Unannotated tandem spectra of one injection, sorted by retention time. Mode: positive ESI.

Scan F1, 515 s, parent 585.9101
n	mz	height
1	227.2000	100
2	175.1292	50
3	558.0212	45
4	117.0911	40
5	585.9115	37
6	228.2038	25
7	117.0562	20
8	255.2340	18
9	583.4184	18
10	183.1710	17
11	369.2592	17
12	101.0944	15
13	144.1007	15
14	247.8236	14
15	559.0410	14
16	465.3690	13
17	218.1582	13
18	244.1671	13

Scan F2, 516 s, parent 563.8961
n	mz	height
1	227.2006	100
2	282.2760	41
3	561.3246	19
4	515.3292	12
5	283.2643	11
6	199.1668	11
7	562.3333	10
8	563.8912	10
9	309.3279	9
10	117.0940	9
11	310.3105	8
12	225.1867	8
13	85.1004	7
14	281.3004	7
15	228.2021	7
16	284.9832	6
17	561.3954	5
18	183.1733	5

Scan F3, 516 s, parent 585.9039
n	mz	height
1	227.1997	100
2	558.0085	61
3	117.0889	49
4	585.9072	48
5	175.1360	34
6	144.0988	30
7	173.1566	25
8	95.0857	23
9	210.8111	22
10	272.1980	21
11	115.1077	21
12	233.1755	20
13	247.1858	20
14	215.1258	17
15	108.0923	16
16	508.2780	16
17	171.1360	16
18	97.0645	15

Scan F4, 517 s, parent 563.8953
n	mz	height
1	227.2004	100
2	561.3208	50
3	282.2806	37
4	310.3054	22
5	311.2963	20
6	562.3226	10
7	552.5361	10
8	555.8778	10
9	228.2022	9
10	165.0894	9
11	499.2508	9
12	390.3249	8
13	530.7037	8
14	283.2786	7
15	509.8346	7
16	200.1677	7
17	352.2509	7
18	255.2464	7

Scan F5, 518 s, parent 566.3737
n	mz	height
1	566.3723	100
2	282.2786	15
3	310.3080	13
4	564.3877	7
5	227.2013	6
6	299.3069	5
7	255.2325	5
8	228.1983	5
9	309.3210	4
10	327.3347	4
11	563.3743	3
12	447.4235	3
13	300.2993	3
14	313.3332	3
15	117.0904	2
16	157.1254	2
17	177.0909	2
18	465.2984	2

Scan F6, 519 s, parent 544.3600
n	mz	height
1	544.3634	100
2	233.1804	11
3	117.0911	10
4	215.1485	7
5	541.3668	7
6	81.0318	6
7	227.2050	5
8	541.8742	5
9	494.0204	4
10	541.8257	4
11	87.0445	4
12	98.0532	4
13	371.2293	4
14	506.3414	4
15	541.5531	4
16	183.1340	4
17	183.1699	4
18	165.0960	4

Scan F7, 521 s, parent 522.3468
n	mz	height
1	522.3460	100
2	199.1697	13
3	255.2339	12
4	227.2022	11
5	267.1685	10
6	177.1797	9
7	161.1368	8
8	95.0852	7
9	190.8953	7
10	140.0624	7
11	205.1976	6
12	241.1785	6
13	200.1664	6
14	519.3489	6
15	188.0900	5
16	242.2511	5
17	309.3137	5
18	456.3329	5

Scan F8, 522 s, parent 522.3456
n	mz	height
1	522.3464	100
2	520.3806	7
3	227.2011	6
4	283.2566	5
5	401.2142	4
6	256.2359	4
7	123.0217	4
8	213.0908	4
9	299.0619	4
10	208.9181	4
11	385.3415	4
12	495.3810	3
13	280.3005	3
14	172.1386	3
15	254.2876	3
16	359.0334	3
17	121.1017	2
18	477.4515	2

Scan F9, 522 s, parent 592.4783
n	mz	height
1	199.1698	100
2	310.3090	99
3	227.2026	90
4	592.4865	74
5	311.2945	59
6	186.1253	45
7	117.0540	39
8	255.2341	38
9	171.1369	35
10	117.0902	27
11	327.3365	25
12	256.1571	23
13	309.3246	21
14	576.4523	21
15	339.2445	20
16	200.1732	19
17	255.1554	19
18	140.0674	17

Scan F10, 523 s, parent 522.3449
n	mz	height
1	522.3479	100
2	520.5574	18
3	98.9838	17
4	190.9017	12
5	498.5842	12
6	83.0874	11
7	136.1060	11
8	383.0091	10
9	162.0974	10
10	403.3885	9
11	508.4833	9
12	347.2356	9
13	253.1402	8
14	504.4674	8
15	183.1728	8
16	285.2708	8
17	405.1841	8
18	506.4870	8

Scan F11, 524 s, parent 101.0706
n	mz	height
1	101.0709	100
2	83.0510	9

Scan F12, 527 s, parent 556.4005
n	mz	height
1	553.4079	100
2	554.4134	62
3	117.0935	38
4	186.1228	23
5	215.1444	19
6	175.1340	13
7	124.0869	12
8	204.1513	11
9	146.1079	11
10	331.2362	11
11	81.0311	10
12	227.2020	10
13	133.0860	9
14	279.2328	9
15	535.5198	7
16	553.3037	7
17	429.2911	7
18	554.3585	7

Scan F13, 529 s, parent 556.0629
n	mz	height
1	117.0907	100
2	175.1321	35
3	124.0870	27
4	186.1209	27
5	233.1674	24
6	81.0324	17
7	244.1717	17
8	553.3379	16
9	146.1086	15
10	233.1370	13
11	313.2091	11
12	115.0684	11
13	251.1792	10
14	291.2096	10
15	87.0415	10
16	131.0663	9
17	166.1243	9
18	215.1483	9

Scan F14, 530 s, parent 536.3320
n	mz	height
1	282.2807	100
2	365.1696	28
3	281.2952	27
4	283.2842	27
5	299.3089	22
6	477.2892	16
7	198.9081	14
8	309.1094	13
9	253.0440	11
10	372.0309	10
11	210.2213	10
12	331.0725	10
13	533.3539	10
14	153.1670	10
15	355.0703	10
16	235.1315	9
17	132.0976	9
18	267.1739	9

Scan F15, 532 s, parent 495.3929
n	mz	height
1	98.9848	100
2	493.5431	52
3	157.1243	9
4	435.3622	8
5	269.3121	8
6	267.1627	7
7	436.3613	6
8	457.3359	6
9	492.1118	5
10	199.1651	5
11	295.1600	5
12	331.2791	5
13	285.1827	5
14	161.0792	4
15	178.1264	4
16	286.8312	4
17	268.2564	4
18	83.0863	4

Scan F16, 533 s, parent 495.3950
n	mz	height
1	98.9837	100
2	493.5435	25
3	267.1652	22
4	116.9942	19
5	435.3681	17
6	457.3378	15
7	436.3733	12
8	493.2231	9
9	217.1081	8
10	435.4008	8
11	145.0305	7
12	325.2316	6
13	147.0119	5
14	157.1091	5
15	255.2297	5
16	175.0015	5
17	269.1750	4
18	268.1715	4

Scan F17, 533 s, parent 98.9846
n	mz	height
1	98.9840	100
2	83.0457	5

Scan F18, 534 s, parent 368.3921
n	mz	height
1	366.3784	100
2	184.1695	83
3	200.2087	83
4	349.3294	83
5	350.3343	74
6	81.0712	64
7	365.6855	64
8	91.0570	57
9	308.1196	55
10	144.1135	53
11	207.2133	53
12	268.2647	53
13	193.1190	48
14	284.9947	45
15	183.1968	43
16	276.2825	43
17	311.1117	40
18	97.0999	38

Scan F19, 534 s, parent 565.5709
n	mz	height
1	565.5656	100
2	282.2798	96
3	310.3103	69
4	563.3817	27
5	311.3150	26
6	283.2872	22
7	309.3259	19
8	327.3374	18
9	175.1419	15
10	117.0893	14
11	215.1407	13
12	281.2999	11
13	299.3045	9
14	562.3271	8
15	169.1579	8
16	300.3101	8
17	262.1933	7
18	285.3123	7

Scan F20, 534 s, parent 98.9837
n	mz	height
1	98.9839	100
2	98.0756	14
3	99.0548	12
4	99.0954	5

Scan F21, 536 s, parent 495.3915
n	mz	height
1	98.9835	100
2	493.5442	53
3	435.3599	29
4	457.3430	12
5	267.1747	10
6	457.3016	4
7	175.1331	4
8	140.0074	4
9	173.0245	4
10	268.1685	3
11	222.1270	3
12	116.9958	3
13	163.1473	3
14	230.2509	3
15	261.1640	3
16	436.3499	3
17	161.0778	2
18	269.2928	2

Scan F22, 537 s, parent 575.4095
n	mz	height
1	117.0915	100
2	175.1315	35
3	575.4094	19
4	157.1026	18
5	186.1230	17
6	244.1620	15
7	573.3579	15
8	313.2001	13
9	81.0323	11
10	216.1498	11
11	265.2553	11
12	573.4053	10
13	146.1161	10
14	140.0662	9
15	571.9922	9
16	233.1526	9
17	573.5026	9
18	158.1169	9

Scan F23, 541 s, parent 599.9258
n	mz	height
1	255.2323	100
2	227.2057	83
3	599.9330	81
4	429.3019	37
5	597.4548	37
6	283.2630	36
7	468.0982	31
8	472.2802	29
9	166.0817	27
10	378.2311	24
11	267.1610	23
12	279.2419	23
13	458.2658	23
14	199.1753	23
15	528.4922	23
16	266.1870	21
17	427.3117	21
18	345.7290	20

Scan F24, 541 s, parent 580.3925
n	mz	height
1	580.3880	100
2	227.1985	25
3	117.0925	25
4	282.2764	24
5	89.0595	21
6	81.0296	16
7	302.2105	15
8	280.2613	15
9	255.2267	14
10	341.3158	13
11	297.2831	12
12	228.2009	10
13	525.3447	10
14	161.1086	9
15	234.0391	9
16	496.8217	9
17	578.3994	9
18	99.0838	9

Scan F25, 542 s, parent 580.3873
n	mz	height
1	580.3887	100
2	227.2032	13
3	117.0916	6
4	98.9843	5
5	577.3858	5
6	101.0974	4
7	175.1331	4
8	325.2936	4
9	233.1808	4
10	215.1421	4
11	327.3376	3
12	286.8560	3
13	324.2843	3
14	371.2353	3
15	282.2808	3
16	295.2726	3
17	435.3601	3
18	283.2754	3

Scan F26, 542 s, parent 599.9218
n	mz	height
1	227.2004	100
2	166.0998	72
3	87.0449	45
4	117.0892	33
5	596.6003	27
6	597.6129	27
7	167.0938	22
8	155.1454	21
9	255.2316	21
10	188.0977	19
11	597.3291	19
12	217.1411	18
13	220.8866	18
14	175.1353	17
15	177.0961	17
16	599.9246	17
17	212.2471	16
18	310.8417	16

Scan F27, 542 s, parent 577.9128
n	mz	height
1	577.9059	100
2	81.0319	85
3	255.2294	79
4	233.1727	77
5	575.3798	73
6	227.2000	73
7	117.0894	70
8	215.1451	68
9	175.1351	51
10	186.1239	49
11	282.2785	45
12	313.2011	40
13	576.4081	31
14	325.2847	27
15	407.3126	26
16	216.1513	25
17	447.2900	25
18	185.1105	23

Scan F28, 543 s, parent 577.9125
n	mz	height
1	117.0915	100
2	227.2006	90
3	255.2301	66
4	575.4130	61
5	175.1273	58
6	273.1881	53
7	282.2776	49
8	576.3932	43
9	324.2942	39
10	183.1733	31
11	99.0789	29
12	577.9147	29
13	199.1725	27
14	186.1260	23
15	203.1295	23
16	281.3044	20
17	313.2880	19
18	166.1225	19

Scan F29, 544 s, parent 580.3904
n	mz	height
1	580.3869	100
2	578.4134	7
3	282.2762	7
4	255.2298	6
5	227.1995	5
6	577.9045	4
7	98.9840	4
8	535.5072	4
9	351.2309	4
10	117.0918	4
11	233.1741	3
12	99.0824	3
13	314.2790	3
14	281.2958	3
15	291.2139	3
16	280.2647	3
17	101.0594	3
18	283.1935	3

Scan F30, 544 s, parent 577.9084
n	mz	height
1	227.1974	100
2	577.9084	98
3	324.2891	85
4	255.2368	78
5	310.3106	74
6	175.1340	72
7	575.4136	65
8	282.2778	63
9	186.1265	58
10	280.2565	48
11	283.2628	48
12	295.2270	47
13	296.2588	44
14	299.3150	43
15	341.3181	43
16	283.2910	37
17	117.0932	36
18	228.2059	33

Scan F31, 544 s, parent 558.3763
n	mz	height
1	558.3759	100
2	124.0872	53
3	126.0660	8
4	227.2032	8
5	125.0878	8
6	255.2307	7
7	123.0919	6
8	175.1335	5
9	101.0607	4
10	447.2545	4
11	117.0768	4
12	202.8770	4
13	220.8652	4
14	148.0462	4
15	504.3414	4
16	95.0804	3
17	267.1442	3
18	203.1305	3

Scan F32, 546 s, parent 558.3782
n	mz	height
1	558.3756	100
2	124.0874	42
3	515.3337	8
4	126.0670	7
5	125.0710	6
6	227.1944	6
7	556.3565	5
8	305.1576	5
9	376.8979	5
10	469.7673	5
11	281.7294	4
12	504.6737	4
13	392.0353	4
14	168.0375	4
15	191.1467	4
16	264.2642	4
17	269.2773	4
18	542.4930	4

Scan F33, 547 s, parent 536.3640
n	mz	height
1	536.3599	100
2	282.2797	45
3	198.9088	17
4	101.0707	11
5	255.2322	11
6	227.2001	8
7	285.0128	8
8	133.0845	7
9	499.2578	7
10	283.2867	7
11	286.0150	7
12	231.0316	7
13	98.9843	6
14	299.3090	6
15	299.0646	5
16	174.1403	5
17	419.2498	5
18	268.1742	5

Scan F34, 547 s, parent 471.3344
n	mz	height
1	471.3329	100
2	371.2274	9
3	133.0962	9
4	451.3011	8
5	86.0561	8
6	453.3472	7
7	310.1216	6
8	319.0852	6
9	150.1401	6
10	191.9016	5
11	427.7438	5
12	469.3310	5

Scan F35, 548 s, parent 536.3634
n	mz	height
1	282.2789	100
2	536.3622	92
3	281.2939	16
4	299.3092	14
5	199.1668	13
6	283.2789	12
7	255.2369	11
8	256.2410	9
9	254.2434	8
10	477.2524	8
11	129.1302	7
12	268.9959	7
13	87.0463	7
14	236.2441	6
15	284.2610	6
16	355.8930	6
17	533.3867	6
18	533.4401	6

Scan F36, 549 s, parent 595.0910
n	mz	height
1	310.3105	100
2	117.0906	65
3	186.1235	49
4	87.0427	34
5	175.1309	29
6	99.0800	27
7	593.3463	26
8	327.3314	26
9	146.1104	23
10	291.2153	22
11	311.3119	22
12	309.3236	20
13	81.0310	20
14	349.2618	20
15	244.1652	19
16	233.1790	19
17	115.0779	17
18	157.1070	17

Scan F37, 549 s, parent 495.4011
n	mz	height
1	98.9839	100
2	435.3564	32
3	493.5526	29
4	267.1715	16
5	436.3630	13
6	116.9957	10
7	493.3180	10
8	284.8053	10
9	332.9893	7
10	457.3416	7
11	369.0659	6
12	431.2512	6
13	492.7971	6
14	85.1009	5
15	268.1867	5
16	251.1985	5
17	279.8217	4
18	457.3015	4

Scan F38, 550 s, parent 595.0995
n	mz	height
1	117.0912	100
2	310.3114	96
3	175.1336	86
4	593.5935	62
5	215.1462	57
6	233.1752	49
7	81.0303	46
8	99.0832	46
9	244.1635	42
10	291.2153	29
11	273.1839	27
12	137.1082	26
13	593.3932	23
14	203.1431	21
15	186.1249	20
16	311.3185	20
17	327.3351	19
18	592.4190	15

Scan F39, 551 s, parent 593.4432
n	mz	height
1	117.0909	100
2	175.1337	78
3	81.0309	44
4	310.3239	43
5	233.1778	36
6	291.2227	26
7	196.1360	20
8	186.1292	20
9	311.3181	19
10	286.1401	18
11	327.3282	16
12	590.4958	16
13	82.0342	16
14	115.0770	14
15	282.2788	14
16	573.3735	13
17	240.8436	12
18	286.9527	12

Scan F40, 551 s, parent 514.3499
n	mz	height
1	512.4991	100
2	256.2596	74
3	511.8232	74
4	511.4036	61
5	236.2406	58
6	367.3504	56
7	479.3725	51
8	493.4818	51
9	80.0515	49
10	260.1361	47
11	136.0858	46
12	87.0427	42
13	177.1075	42
14	454.4119	42
15	84.0446	40
16	283.2622	40
17	435.3630	40
18	275.1947	39

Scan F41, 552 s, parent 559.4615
n	mz	height
1	227.1998	100
2	124.0864	35
3	228.2068	20
4	199.1665	15
5	556.3660	13
6	126.0642	12
7	255.2280	12
8	123.0870	10
9	378.0424	9
10	367.3241	8
11	280.2432	8
12	98.9834	7
13	326.8838	7
14	556.4745	7
15	203.1082	6
16	125.0702	6
17	191.1750	6
18	220.8900	6

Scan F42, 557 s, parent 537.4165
n	mz	height
1	282.2799	100
2	537.4130	52
3	299.3029	32
4	283.2789	27
5	281.2894	21
6	355.0732	14
7	287.3366	10
8	139.1110	9
9	445.2336	9
10	133.0989	9
11	87.0417	8
12	293.7738	8
13	283.1725	8
14	284.2586	8
15	311.2866	8
16	399.1742	8
17	535.5621	8
18	252.8791	7

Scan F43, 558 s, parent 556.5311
n	mz	height
1	556.5359	100
2	124.0870	52
3	538.5270	31
4	270.2806	28
5	87.0453	23
6	95.0848	19
7	539.5193	19
8	125.0696	18
9	252.2620	18
10	209.1496	15
11	268.2570	15
12	553.2676	14
13	553.3361	14
14	435.3661	14
15	507.8463	13
16	226.9640	12
17	430.9484	12
18	520.5031	12

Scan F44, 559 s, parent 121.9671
n	mz	height
1	121.9655	100
2	122.0981	18
3	122.0719	13
4	121.0757	9

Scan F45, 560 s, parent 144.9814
n	mz	height
1	121.9655	100
2	144.9818	30
3	131.9617	18
4	104.0464	6
5	128.0648	1
6	98.0561	1
7	129.0266	1

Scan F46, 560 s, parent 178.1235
n	mz	height
1	178.1199	100
2	119.0464	15
3	84.0818	11
4	138.0912	7
5	125.0621	6

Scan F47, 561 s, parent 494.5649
n	mz	height
1	494.5582	100
2	98.9833	60
3	457.3387	12
4	478.4940	11
5	282.8356	9
6	476.8357	7
7	436.3579	7
8	491.2972	7
9	405.3416	7
10	436.4584	7
11	161.9242	6
12	157.1047	6
13	187.0410	6
14	123.0921	5
15	477.8086	5
16	334.3141	5
17	381.3274	5
18	453.3099	5

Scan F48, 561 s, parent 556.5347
n	mz	height
1	556.5308	100
2	538.5194	52
3	270.2804	32
4	554.4313	25
5	124.0868	18
6	539.5327	15
7	266.2809	15
8	284.2986	11
9	233.1798	10
10	267.2872	9
11	554.8784	8
12	133.0860	8
13	252.2661	8
14	254.2814	7
15	554.3934	7
16	177.1723	6
17	270.2487	6
18	538.4340	6

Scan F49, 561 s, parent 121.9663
n	mz	height
1	121.9652	100
2	94.0465	11

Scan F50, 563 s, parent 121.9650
n	mz	height
1	121.9656	100
2	81.0453	6
3	80.9425	3

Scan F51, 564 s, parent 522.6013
n	mz	height
1	522.5970	100
2	479.3213	13
3	437.7721	8
4	190.8997	7
5	480.3386	6
6	263.1594	6
7	439.8393	6
8	519.3330	5
9	520.3015	4
10	270.2424	4
11	505.4122	4
12	291.2160	4
13	81.0306	4
14	154.0213	4
15	208.9109	4
16	519.4513	4
17	204.0221	4
18	329.1906	4

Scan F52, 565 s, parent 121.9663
n	mz	height
1	121.9656	100
2	122.0950	17
3	122.0692	13
4	121.0644	8

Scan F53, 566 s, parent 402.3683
n	mz	height
1	402.3723	100
2	400.2702	21
3	400.3297	21
4	325.2755	11
5	121.9664	10
6	272.1302	10
7	210.9194	9
8	200.0013	9
9	249.1661	9
10	250.1642	9
11	309.1972	8
12	247.2347	8
13	118.0862	8
14	236.9680	8
15	123.1148	6
16	133.1047	6
17	275.2473	6
18	399.2775	6

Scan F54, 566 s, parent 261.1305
n	mz	height
1	261.1318	100
2	126.0274	10
3	215.0220	10
4	90.9749	9
5	259.1234	9
6	243.1255	8
7	244.1530	7
8	127.1119	7
9	178.8474	6
10	96.0555	5

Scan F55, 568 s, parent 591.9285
n	mz	height
1	310.3116	100
2	311.3264	61
3	589.5532	57
4	255.2283	56
5	227.2031	48
6	588.5508	48
7	589.3789	41
8	283.2581	33
9	584.7565	33
10	588.8976	31
11	283.2832	30
12	588.5172	28
13	588.8749	28
14	309.3240	26
15	95.0872	23
16	287.1475	23
17	551.3001	23
18	589.8930	22

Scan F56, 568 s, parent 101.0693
n	mz	height
1	101.0710	100
2	84.0429	5

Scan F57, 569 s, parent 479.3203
n	mz	height
1	479.3239	100
2	98.9850	68
3	435.3558	10
4	175.1148	10
5	311.8993	8
6	140.0677	8
7	330.1252	8
8	410.0030	8
9	436.3687	7
10	284.8137	6
11	163.9132	5
12	255.2845	5
13	477.2167	5
14	421.2261	5
15	477.4189	5
16	477.4453	5
17	337.1553	5
18	150.1801	4

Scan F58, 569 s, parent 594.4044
n	mz	height
1	594.4030	100
2	310.3072	4
3	227.2065	4
4	592.4225	3
5	591.3701	3
6	327.3371	3
7	591.9357	3
8	592.8925	2
9	592.4748	2
10	283.2651	1
11	580.8011	1
12	579.3609	1
13	591.8754	1
14	312.2845	1
15	359.2811	1
16	592.6263	1
17	258.8920	1
18	577.5488	1

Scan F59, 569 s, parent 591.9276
n	mz	height
1	310.3151	100
2	589.4270	48
3	588.5475	44
4	590.3946	38
5	589.3901	35
6	283.2655	33
7	227.2049	23
8	589.5533	23
9	184.1806	22
10	311.3161	19
11	399.2397	19
12	556.7964	19
13	315.0996	18
14	334.2557	17
15	311.3662	16
16	154.0931	14
17	308.2477	14
18	589.2601	14

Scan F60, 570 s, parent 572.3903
n	mz	height
1	572.3906	100
2	255.2260	11
3	283.2618	7
4	87.0436	5
5	569.5590	5
6	567.8170	5
7	569.4146	5
8	294.0497	5
9	452.9392	5
10	405.2227	5
11	200.1192	4
12	113.0715	4
13	264.2732	4
14	230.1501	4
15	410.3177	4
16	421.9264	4
17	562.8621	4
18	85.0965	4

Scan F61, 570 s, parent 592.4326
n	mz	height
1	310.3136	100
2	283.2631	64
3	590.4047	51
4	565.9066	32
5	544.3337	32
6	227.1956	29
7	327.3250	29
8	255.2296	28
9	564.2026	28
10	498.8549	27
11	238.1632	27
12	315.2070	27
13	531.3879	26
14	157.1256	25
15	287.1907	25
16	589.3901	24
17	492.8334	23
18	156.9557	22

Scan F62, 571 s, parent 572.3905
n	mz	height
1	572.3924	100
2	570.4031	5
3	255.2261	3
4	342.9745	3
5	227.2046	3
6	569.4777	3
7	568.8645	2
8	569.4449	2
9	135.0609	2
10	411.2870	2
11	437.2031	2
12	301.0234	2
13	540.4490	2
14	569.5662	2
15	569.4083	2
16	228.2035	2
17	365.9817	2
18	419.3006	2

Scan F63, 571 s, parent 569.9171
n	mz	height
1	566.5685	100
2	310.3152	88
3	227.2020	82
4	311.3269	60
5	568.3860	57
6	327.3375	54
7	283.2584	53
8	569.9136	53
9	567.3645	47
10	131.1013	43
11	266.3082	42
12	115.0740	41
13	245.9355	39
14	216.1764	36
15	567.3123	36
16	403.1306	35
17	228.2032	34
18	312.3359	34

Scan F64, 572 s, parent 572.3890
n	mz	height
1	572.3927	100
2	227.2038	4
3	177.1185	3
4	283.2664	3
5	336.9543	3
6	257.2547	2
7	566.0466	2
8	255.2332	2
9	311.3022	2
10	204.1561	2
11	284.2626	2
12	95.0861	2
13	507.1132	2
14	569.3160	2
15	569.5229	2
16	353.9738	2
17	388.8737	2
18	87.0428	2

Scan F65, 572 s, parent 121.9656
n	mz	height
1	121.9655	100
2	122.0709	19
3	121.0406	5
4	121.0646	5
5	122.0978	4

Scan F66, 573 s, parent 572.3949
n	mz	height
1	572.3912	100
2	552.5446	20
3	570.4116	18
4	268.2647	14
5	390.0302	12
6	210.1154	10
7	254.2636	10
8	553.5428	9
9	570.5560	9
10	133.0853	9
11	338.9961	8
12	570.5255	8
13	553.2971	8
14	227.2029	8
15	527.3582	8
16	110.1045	7
17	286.1742	7
18	554.5566	7

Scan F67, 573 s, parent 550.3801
n	mz	height
1	550.3796	100
2	283.2613	13
3	255.2393	12
4	298.3534	9
5	425.4042	9
6	547.4996	8
7	538.3148	7
8	548.3070	7
9	264.2675	7
10	479.3154	7
11	211.0353	7
12	311.2696	7
13	511.2933	7
14	133.0984	7
15	203.1269	6
16	384.1781	6
17	114.0785	6
18	508.2791	6

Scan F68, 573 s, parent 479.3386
n	mz	height
1	98.9831	100
2	311.1323	36
3	435.3537	24
4	124.9377	21
5	248.8879	21
6	267.1755	20
7	348.9556	20
8	474.5336	13
9	101.0692	12
10	118.0875	11
11	240.2668	11
12	453.2798	9

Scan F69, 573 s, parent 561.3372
n	mz	height
1	559.3775	100
2	310.3117	50
3	559.5182	37
4	124.0875	19
5	125.0795	12
6	199.2097	11
7	281.2972	11
8	175.1411	10
9	309.3353	9
10	311.3029	9
11	282.2831	9
12	521.2648	9
13	500.5617	8
14	528.8587	8
15	333.0134	7
16	504.3094	7
17	457.2747	6
18	558.8774	6

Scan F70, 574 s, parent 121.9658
n	mz	height
1	121.9647	100
2	95.0633	3
3	80.9408	2
4	103.9573	2
5	83.0600	2

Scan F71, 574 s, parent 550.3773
n	mz	height
1	550.3835	100
2	479.3199	73
3	547.3510	34
4	212.0435	26
5	98.9873	25
6	474.5094	25
7	548.3055	22
8	478.3331	21
9	192.0154	20
10	313.1982	20
11	420.0004	20
12	75.0426	19
13	383.1030	19
14	494.2447	19
15	121.0993	17
16	179.0485	17
17	207.0347	17
18	309.3207	17

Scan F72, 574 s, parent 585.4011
n	mz	height
1	585.4009	100
2	284.2624	53
3	265.2509	51
4	283.2673	51
5	582.8867	44
6	582.3616	29
7	583.3926	23
8	558.0143	23
9	309.2854	22
10	245.9387	21
11	311.8122	21
12	137.1336	20
13	223.2112	19
14	247.2411	19
15	173.1169	17
16	265.2254	17
17	233.1792	16
18	583.8204	15

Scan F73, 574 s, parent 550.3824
n	mz	height
1	550.3815	100
2	479.3212	38
3	101.0738	20
4	548.3494	16
5	227.1999	12
6	548.5593	12
7	547.3326	12
8	204.1589	12
9	216.9193	11
10	308.2357	11
11	255.2302	10
12	494.0093	10
13	513.4042	10
14	282.2977	10
15	168.0324	10
16	284.2610	10
17	142.9496	9
18	434.4961	9

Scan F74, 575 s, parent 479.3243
n	mz	height
1	479.3218	100
2	98.9853	48
3	267.1811	16
4	435.3576	12
5	396.9758	9
6	477.2984	8
7	459.2512	8
8	116.9989	7
9	124.9369	7
10	343.2194	7
11	276.0323	7
12	281.1243	6
13	284.7950	6
14	99.0803	6
15	267.1464	6
16	99.9901	6
17	191.0705	5
18	278.2271	5

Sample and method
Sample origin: Homo sapiens
Acquired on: maXis impact HD
Sample: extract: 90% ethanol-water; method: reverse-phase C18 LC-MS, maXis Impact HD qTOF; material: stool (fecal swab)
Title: American Gut Phase 1 - Metabolomics
